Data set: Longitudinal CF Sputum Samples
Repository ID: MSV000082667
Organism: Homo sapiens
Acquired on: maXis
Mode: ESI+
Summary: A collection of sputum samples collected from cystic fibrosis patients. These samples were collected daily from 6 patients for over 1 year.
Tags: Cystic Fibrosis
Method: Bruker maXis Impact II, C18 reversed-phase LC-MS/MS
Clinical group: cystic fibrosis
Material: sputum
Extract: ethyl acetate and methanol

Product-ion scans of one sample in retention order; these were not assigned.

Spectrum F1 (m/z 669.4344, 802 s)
{126.0541, 126}
{138.0540, 661}
{168.0635, 503}
{184.0718, 127}
{186.0748, 537}
{204.0861, 875}
{264.2677, 999}
{265.2722, 127}
{366.1386, 475}
{367.1476, 188}
{612.6010, 130}
{613.6116, 285}
{630.6123, 413}
{631.6217, 195}

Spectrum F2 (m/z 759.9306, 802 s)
{168.0638, 71}
{184.0731, 999}
{185.0797, 85}
{204.0858, 63}
{274.0949, 129}
{292.1032, 85}
{337.2682, 40}
{339.2875, 109}
{366.1396, 124}
{520.5081, 63}
{521.5118, 62}
{577.5200, 122}
{615.5701, 40}
{617.5826, 40}

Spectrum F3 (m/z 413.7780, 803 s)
{149.1348, 170}
{184.0726, 214}
{264.2701, 197}
{331.2100, 225}
{335.1655, 283}
{337.2001, 353}
{339.2202, 999}
{340.2222, 218}
{341.2383, 191}
{343.2052, 199}
{355.1901, 406}
{357.2287, 252}
{359.2447, 203}
{362.2614, 188}

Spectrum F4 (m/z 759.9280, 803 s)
{168.0666, 57}
{184.0732, 999}
{204.0853, 118}
{264.2672, 54}
{274.0902, 173}
{292.1017, 58}
{337.2707, 46}
{339.2898, 64}
{366.1356, 197}
{420.3156, 47}
{520.5075, 121}
{577.5188, 64}
{615.5696, 49}
{617.5774, 61}

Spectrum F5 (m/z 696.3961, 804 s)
{168.0665, 264}
{184.0708, 829}
{264.2687, 332}
{311.2616, 125}
{337.2727, 999}
{364.2591, 202}
{366.1375, 513}
{367.1434, 149}
{379.0326, 197}
{420.0551, 601}
{421.0614, 158}
{630.6158, 151}
{692.5586, 137}
{693.5689, 133}

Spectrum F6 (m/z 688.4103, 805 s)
{74.0596, 118}
{129.1007, 170}
{138.0556, 162}
{157.1320, 117}
{168.0688, 176}
{184.0743, 442}
{321.0458, 208}
{366.1396, 234}
{592.5901, 115}
{594.3127, 111}
{651.7433, 108}
{664.8539, 165}
{665.3505, 120}
{688.4071, 999}

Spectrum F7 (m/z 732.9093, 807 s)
{159.0916, 77}
{184.0734, 293}
{307.2912, 62}
{337.2737, 67}
{338.2732, 86}
{339.2878, 999}
{340.2932, 276}
{392.2903, 358}
{393.2928, 99}
{589.5538, 446}
{590.5650, 135}
{591.5656, 162}
{730.5779, 161}
{732.9038, 765}

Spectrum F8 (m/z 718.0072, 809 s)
{86.0983, 39}
{184.0727, 999}
{249.1568, 61}
{277.1557, 65}
{339.2883, 43}
{348.1894, 47}
{577.5107, 37}
{675.3889, 58}
{675.7257, 33}
{712.7566, 36}
{713.4096, 33}

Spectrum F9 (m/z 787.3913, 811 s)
{136.0735, 41}
{184.0733, 639}
{185.0762, 76}
{339.2904, 62}
{366.1403, 48}
{406.1892, 36}
{420.0585, 38}
{493.6031, 36}
{603.5342, 588}
{604.5356, 260}
{605.5463, 999}
{606.5504, 330}
{751.7119, 36}
{785.2639, 36}

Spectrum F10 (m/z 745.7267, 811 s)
{102.0537, 34}
{120.0795, 51}
{129.1008, 81}
{136.0760, 55}
{147.1107, 42}
{184.0729, 999}
{185.0776, 51}
{215.1390, 38}
{265.1187, 42}
{603.5323, 35}
{605.5490, 448}
{606.5541, 162}
{719.7161, 42}
{719.8820, 44}

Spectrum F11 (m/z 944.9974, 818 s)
{127.0562, 322}
{137.0528, 270}
{218.1417, 281}
{361.1861, 358}
{524.2303, 267}
{612.5948, 281}
{684.3999, 259}
{737.7937, 283}
{757.7339, 286}
{759.8837, 267}
{788.1349, 259}
{924.4130, 308}
{942.2582, 355}
{944.9847, 999}
